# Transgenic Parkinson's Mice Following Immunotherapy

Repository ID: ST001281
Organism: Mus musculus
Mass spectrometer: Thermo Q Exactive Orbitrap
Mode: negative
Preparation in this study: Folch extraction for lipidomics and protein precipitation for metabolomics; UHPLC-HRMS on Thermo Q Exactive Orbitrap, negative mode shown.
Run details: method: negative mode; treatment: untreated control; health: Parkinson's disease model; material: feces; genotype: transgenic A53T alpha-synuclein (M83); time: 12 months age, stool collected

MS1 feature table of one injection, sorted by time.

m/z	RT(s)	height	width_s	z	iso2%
1000.760	1	2.7e4	3	-	-
670.778	2	1.6e4	6	-	-
530.942	2	1.4e4	2	-	-
572.852	2	1.2e4	2	-	-
299.816	3	6.2e4	15	-	-
579.817	3	4.2e4	8	-	-
394.961	3	2.9e4	2	-	-
486.885	3	2.1e4	6	-	-
225.795	3	1.8e4	8	-	-
522.815	3	1.8e4	5	-	-
396.813	3	1.7e4	6	-	-
390.794	3	1.5e4	3	-	-
333.786	3	1.3e4	4	-	-
377.833	3	4.1e4	13	-	-
379.830	3	3.6e4	12	-	-
314.775	3	3.2e4	11	-	-
223.798	3	2.4e4	17	-	-
207.931	3	2.2e4	12	-	-
230.766	3	6.9e4	10	-	-
590.841	3	1.9e4	6	-	-
236.759	4	2.9e4	10	-	-
356.940	4	2.0e4	6	-	-
550.811	4	2.0e4	8	-	-
369.920	4	1.3e4	5	-	-
548.815	4	2.5e4	10	-	-
686.750	4	2.0e4	6	-	-
511.831	4	2.0e4	5	-	-
313.903	4	1.8e4	6	-	-
451.944	4	1.7e4	9	-	-
233.930	4	1.6e4	9	-	-
616.801	5	3.7e4	14	-	-
388.796	5	3.6e4	6	-	-
363.868	5	2.8e4	13	-	-
605.816	5	2.8e4	14	-	-
754.738	5	2.7e4	11	-	-
470.797	5	1.6e4	5	-	-
456.860	5	1.4e4	4	-	-
325.905	5	4.1e4	7	-	-
371.900	5	3.8e4	6	-	-
533.790	5	3.6e4	14	-	-
738.766	5	2.2e4	8	-	-
612.749	5	1.8e4	6	-	-
537.827	5	1.8e4	7	-	-
334.862	5	1.5e4	6	-	-
236.862	5	1.4e4	3	-	-
331.000	5	1.3e4	3	-	-
343.904	5	4.2e4	6	-	-
386.798	5	3.6e4	7	-	-
293.884	5	2.7e4	6	-	-
520.819	5	2.2e4	10	-	-
461.807	5	2.2e4	7	-	-
434.808	6	6.1e4	7	-	-
385.952	6	6.1e4	6	-	-
471.835	6	5.3e4	7	-	-
233.890	6	5.0e4	15	-	-
463.806	6	4.3e4	7	-	-
454.943	6	2.5e4	15	-	-
570.804	6	2.2e4	14	-	-
376.851	6	1.9e4	6	-	-
442.842	6	1.7e4	7	-	-
620.798	6	1.7e4	5	-	-
275.918	6	1.6e4	5	-	-
307.936	6	1.5e4	5	-	-
794.729	6	1.3e4	4	-	-
502.816	6	1.3e4	2	-	-
317.951	6	6.4e4	11	1	-
680.737	6	2.3e4	6	-	-
572.802	6	1.5e4	3	-	-
690.692	6	1.5e4	7	-	-
816.712	6	1.5e4	8	-	-
256.920	6	1.3e4	4	-	-
220.965	6	4.2e4	7	-	-
461.827	6	3.4e4	4	-	-
555.814	6	2.3e4	7	-	-
612.804	6	2.0e4	5	-	-
315.911	6	2.0e4	9	-	-
503.798	6	1.9e4	4	-	-
556.812	6	1.7e4	3	-	-
402.849	6	1.6e4	4	-	-
387.894	6	1.4e4	3	-	-
344.895	7	5.9e4	7	1	-
529.815	7	5.6e4	8	-	-
394.802	7	3.7e4	3	-	-
250.883	7	3.5e4	9	-	-
297.900	7	2.8e4	12	-	-
479.794	7	2.3e4	9	-	-
748.724	7	2.1e4	12	-	-
289.956	7	1.9e4	7	-	-
421.882	7	1.9e4	9	-	-
384.788	7	1.8e4	6	-	-
890.712	7	1.6e4	9	-	-
342.896	7	1.4e4	3	-	-
487.827	7	1.3e4	5	-	-
286.957	7	6.0e4	14	-	-
511.815	7	5.3e4	6	-	-
394.932	7	3.5e4	3	-	-
375.843	7	3.0e4	6	-	-
307.855	7	2.1e4	12	-	-
436.806	7	1.7e4	5	-	-
386.858	7	1.5e4	5	-	-
388.873	7	1.4e4	5	-	-
443.830	7	5.6e4	8	-	-
421.835	7	2.8e4	7	-	-
328.907	7	2.3e4	10	-	-
408.976	7	1.6e4	7	-	-
552.877	7	1.4e4	4	-	-
317.965	8	1.6e4	7	-	-
614.897	8	1.4e4	3	-	-
470.872	8	4.4e4	15	-	-
530.977	8	2.6e4	3	-	-
620.863	8	2.5e4	14	-	-
291.952	8	2.0e4	8	-	-
580.859	8	1.6e4	7	-	-
412.938	8	1.4e4	5	-	-
474.867	8	1.7e4	13	-	-
231.931	9	4.6e4	17	-	-
542.781	9	2.1e4	11	-	-
221.800	9	2.1e4	13	-	-
288.883	9	1.6e4	3	-	-
394.911	9	7.0e4	5	-	-
343.904	9	2.4e4	4	-	-
477.872	9	2.3e4	5	-	-
523.868	9	1.8e4	5	-	-
394.924	10	5.9e4	15	-	-
593.837	10	3.1e4	11	-	-
875.742	10	1.8e4	5	-	-
500.801	10	1.8e4	8	-	-
355.837	10	1.5e4	4	-	-
530.967	10	1.4e4	2	-	-
579.804	11	3.9e4	11	-	-
530.775	11	2.2e4	3	-	-
882.760	11	2.0e4	7	-	-
609.854	11	1.8e4	7	-	-
543.858	11	2.4e4	7	-	-
580.860	11	1.6e4	2	-	-
297.243	11	1.5e4	3	-	-
618.799	11	2.5e4	13	-	-
814.771	11	1.6e4	7	-	-
686.785	11	1.6e4	4	-	-
750.800	11	1.5e4	5	-	-
896.731	11	1.3e4	3	-	-
870.802	12	5.0e4	9	-	-
717.790	12	3.9e4	9	-	-
530.942	12	2.7e4	11	-	-
1136.733	12	2.3e4	5	-	-
422.932	12	2.3e4	10	-	-
522.834	12	1.9e4	3	-	-
606.848	12	1.7e4	3	-	-
242.852	12	1.4e4	3	-	-
630.858	12	5.4e4	12	-	-
362.875	12	3.2e4	16	-	-
997.685	12	2.2e4	8	-	-
614.826	12	1.9e4	14	-	-
1152.706	12	2.8e4	7	-	-
1078.701	12	2.5e4	8	-	-
248.977	12	2.2e4	10	-	-
427.864	12	1.6e4	2	-	-
461.845	12	1.5e4	7	-	-
463.841	13	2.6e4	8	-	-
408.881	13	1.6e4	2	-	-
510.790	13	1.4e4	2	-	-
530.738	13	4.8e4	4	-	-
596.818	13	4.7e4	8	-	-
677.841	13	4.2e4	8	-	-
810.774	13	3.7e4	11	-	-
878.762	13	3.7e4	9	-	-
939.793	13	3.4e4	6	-	-
531.002	13	2.9e4	5	-	-
480.927	13	2.4e4	9	-	-
1204.721	13	2.4e4	5	-	-
1104.717	13	1.8e4	5	-	-
608.767	14	3.5e4	13	-	-
654.888	14	3.2e4	7	-	-
1220.694	14	2.5e4	5	-	-
625.844	14	2.3e4	14	-	-
884.699	14	2.3e4	11	-	-
815.796	14	2.0e4	8	-	-
950.746	14	1.9e4	4	-	-
818.788	14	5.0e4	8	-	-
610.769	14	2.5e4	8	-	-
582.880	14	2.4e4	6	-	-
673.804	14	1.6e4	5	-	-
1016.732	14	5.4e4	9	-	-
394.955	14	2.9e4	2	-	-
947.748	14	2.1e4	11	-	-
1006.777	14	1.9e4	4	-	-
248.943	14	1.6e4	8	-	-
394.971	15	6.2e4	13	-	-
1084.719	15	5.4e4	7	1	-
678.829	15	4.5e4	6	-	-
1000.759	15	3.8e4	6	-	-
846.745	15	3.5e4	8	-	-
394.803	15	3.2e4	7	-	-
718.855	15	3.0e4	7	-	-
249.000	15	2.8e4	8	-	-
682.884	15	2.5e4	6	-	-
770.865	15	2.4e4	6	-	-
733.832	15	2.2e4	6	-	-
812.805	15	2.1e4	5	-	-
746.784	15	1.8e4	3	-	-
475.855	15	1.7e4	7	-	-
1068.746	15	5.3e4	6	-	-
394.816	15	5.2e4	7	-	-
536.882	15	4.7e4	7	-	-
271.015	15	3.6e4	16	-	-
810.809	15	3.5e4	7	-	-
714.793	15	3.1e4	11	-	-
394.824	15	2.5e4	1	-	-
518.886	15	2.5e4	9	-	-
732.793	15	2.3e4	5	-	-
645.850	15	2.2e4	6	-	-
928.833	15	2.0e4	6	-	-
314.083	15	1.5e4	2	-	-
780.753	15	1.4e4	3	-	-
1000.688	15	1.3e4	4	-	-
625.797	15	6.9e4	11	-	-
658.789	15	5.5e4	9	-	-
394.963	15	4.7e4	3	-	-
780.824	15	4.2e4	5	-	-
949.746	15	3.5e4	9	-	-
411.880	15	2.9e4	3	-	-
1058.792	15	2.6e4	7	-	-
952.770	15	2.6e4	7	-	-
466.836	15	2.4e4	7	-	-
974.761	15	1.7e4	3	-	-
580.861	15	1.7e4	3	-	-
958.787	15	1.6e4	2	-	-
822.810	15	1.5e4	5	-	-
341.897	16	6.7e4	3	-	-
751.817	16	5.6e4	4	-	-
832.768	16	5.4e4	6	-	-
400.907	16	4.5e4	9	-	-
984.716	16	4.0e4	4	-	-
968.741	16	3.4e4	7	-	-
816.795	16	3.3e4	3	-	-
702.811	16	3.1e4	7	-	-
794.802	16	2.8e4	5	1	-
523.869	16	2.7e4	3	-	-
461.828	16	2.1e4	2	-	-
672.859	16	1.8e4	6	-	-
1120.690	16	1.7e4	3	-	-
646.845	16	1.5e4	3	-	-
870.730	16	5.0e4	7	-	-
848.741	16	4.7e4	10	-	-
916.799	16	3.7e4	3	-	-
864.715	16	3.0e4	7	-	-
532.751	16	2.2e4	8	-	-
384.914	16	2.0e4	4	-	-
293.176	16	1.8e4	4	-	-
605.887	16	1.7e4	2	-	-
324.942	16	1.5e4	3	-	-
718.783	16	6.4e4	7	-	-
656.812	16	5.0e4	8	-	-
634.890	16	4.7e4	6	-	-
547.782	16	4.5e4	3	-	-
284.930	16	3.8e4	9	-	-
248.949	16	3.6e4	8	-	-
384.909	16	3.1e4	9	-	-
405.894	16	3.1e4	11	-	-
736.752	16	2.9e4	6	-	-
854.757	16	2.7e4	5	-	-
463.895	16	2.5e4	3	-	-
522.834	16	2.4e4	3	-	-
339.880	16	2.4e4	10	-	-
670.837	16	2.2e4	6	-	-
614.896	16	2.0e4	7	-	-
549.780	16	1.6e4	2	-	-
297.243	16	1.6e4	4	-	-
246.852	17	5.9e4	1	-	-
335.873	17	5.4e4	1	-	-
413.851	17	5.1e4	1	-	-
436.876	17	3.8e4	2	-	-
250.884	17	3.8e4	2	-	-
502.963	17	3.4e4	17	-	-
566.833	17	1.9e4	7	-	-
345.894	17	1.8e4	2	-	-
259.853	17	6.4e4	1	-	-
237.895	17	5.7e4	2	-	-
219.884	17	5.4e4	2	-	-
524.977	17	4.7e4	2	-	-
205.840	17	4.2e4	2	-	-
207.837	17	4.1e4	2	-	-
367.906	17	3.1e4	7	-	-
327.921	17	2.3e4	3	-	-
219.845	18	5.6e4	2	-	-
594.241	18	4.5e4	3	-	-
225.796	18	1.5e4	4	-	-
565.284	18	5.7e4	2	-	-
882.402	18	3.6e4	2	-	-
282.085	19	5.8e4	3	-	-
266.089	19	4.4e4	2	-	-
346.116	19	4.1e4	2	-	-
703.328	19	3.9e4	3	-	-
509.000	19	7.1e4	3	-	-
699.202	19	7.1e4	2	-	-
553.284	19	7.0e4	2	-	-
333.171	19	6.8e4	5	-	-
441.238	19	6.6e4	3	-	-
597.292	19	5.5e4	2	-	-
506.175	19	5.4e4	2	-	-
373.130	19	5.0e4	1	-	-
375.184	19	4.5e4	3	-	-
375.131	19	4.0e4	3	-	-
490.181	19	6.9e4	3	-	-
569.369	19	6.9e4	5	-	-
243.124	19	6.8e4	5	-	-
315.124	19	6.7e4	2	-	-
303.218	19	6.6e4	4	-	-
618.318	19	6.5e4	3	-	-
374.209	19	6.5e4	3	-	-
262.055	19	6.4e4	2	-	-
328.188	19	6.4e4	3	-	-
458.176	19	6.4e4	1	-	-
389.219	19	6.3e4	3	-	-
540.136	19	6.1e4	3	-	-
389.125	19	5.9e4	2	-	-
331.082	19	5.8e4	4	-	-
326.208	19	5.8e4	2	-	-
403.234	19	5.7e4	2	-	-
649.320	19	5.7e4	3	-	-
315.088	19	5.7e4	3	-	-
655.331	19	5.5e4	5	-	-
401.218	19	5.3e4	3	-	-
381.193	19	5.2e4	3	-	-
609.328	19	5.2e4	4	-	-
513.272	19	5.1e4	2	-	-
651.299	19	5.1e4	2	-	-
571.349	19	5.0e4	5	-	-
377.198	19	4.8e4	6	-	-
409.188	19	4.6e4	3	-	-
241.119	19	4.4e4	2	-	-
421.137	20	7.1e4	4	-	-
442.180	20	7.1e4	3	-	-
397.148	20	7.1e4	3	-	-
549.308	20	7.0e4	3	-	-
431.229	20	6.8e4	3	-	-
605.298	20	6.6e4	5	-	-
472.191	20	6.6e4	3	-	-
397.223	20	6.6e4	4	-	-
553.374	20	6.4e4	5	-	-
457.206	20	6.4e4	3	-	-
432.214	20	6.3e4	3	-	-
241.109	20	5.8e4	4	-	-
489.122	20	5.8e4	3	-	-
299.056	20	5.8e4	2	-	-
342.203	20	5.7e4	3	-	-
264.124	20	5.5e4	4	-	-
239.129	20	5.3e4	2	-	-
587.380	20	5.3e4	4	-	-
465.249	20	5.3e4	3	-	-
657.347	20	5.0e4	4	-	-
439.292	20	4.8e4	2	-	-
234.113	20	4.8e4	2	-	-
535.292	20	4.8e4	2	-	-
340.224	20	4.4e4	2	-	-
241.145	20	7.1e4	4	-	-
517.317	20	6.9e4	5	-	-
523.291	20	6.7e4	4	-	-
583.349	20	5.9e4	5	-	-
479.192	20	5.9e4	4	-	-
384.213	20	5.7e4	3	-	-
335.161	20	5.6e4	4	-	-
450.285	20	5.5e4	4	-	-
398.229	20	5.2e4	3	-	-
519.296	20	5.1e4	4	-	-
437.104	20	5.1e4	2	-	-
571.385	20	5.0e4	5	-	-
347.150	20	4.9e4	5	-	-
653.316	20	4.7e4	3	-	-
565.302	20	4.5e4	4	-	-
541.302	20	4.5e4	2	-	-
299.186	20	6.6e4	5	-	-
243.161	20	6.5e4	2	-	-
585.364	20	6.2e4	5	-	-
470.212	20	6.2e4	4	-	-
459.222	20	5.9e4	4	-	-
424.279	20	5.1e4	5	-	-
404.253	20	5.0e4	6	-	-
469.242	20	4.9e4	5	-	-
426.923	21	6.6e4	2	-	-
287.161	21	6.1e4	3	-	-
620.904	21	5.8e4	3	-	-
672.859	21	5.5e4	2	-	-
321.170	21	5.3e4	5	-	-
597.326	21	4.6e4	15	-	-
498.289	21	7.0e4	6	-	-
651.411	21	6.6e4	6	-	-
484.928	21	6.4e4	12	-	-
539.358	21	6.4e4	5	-	-
415.169	21	5.7e4	3	-	-
585.328	21	4.6e4	5	-	-
461.290	21	4.6e4	5	-	-
337.202	21	4.4e4	6	-	-
416.219	21	4.3e4	3	-	-
543.317	21	4.0e4	3	-	-
231.945	21	6.8e4	4	-	-
369.228	21	6.8e4	6	-	-
491.301	21	6.5e4	6	-	-
472.226	21	6.0e4	1	-	-
267.160	21	5.8e4	10	-	-
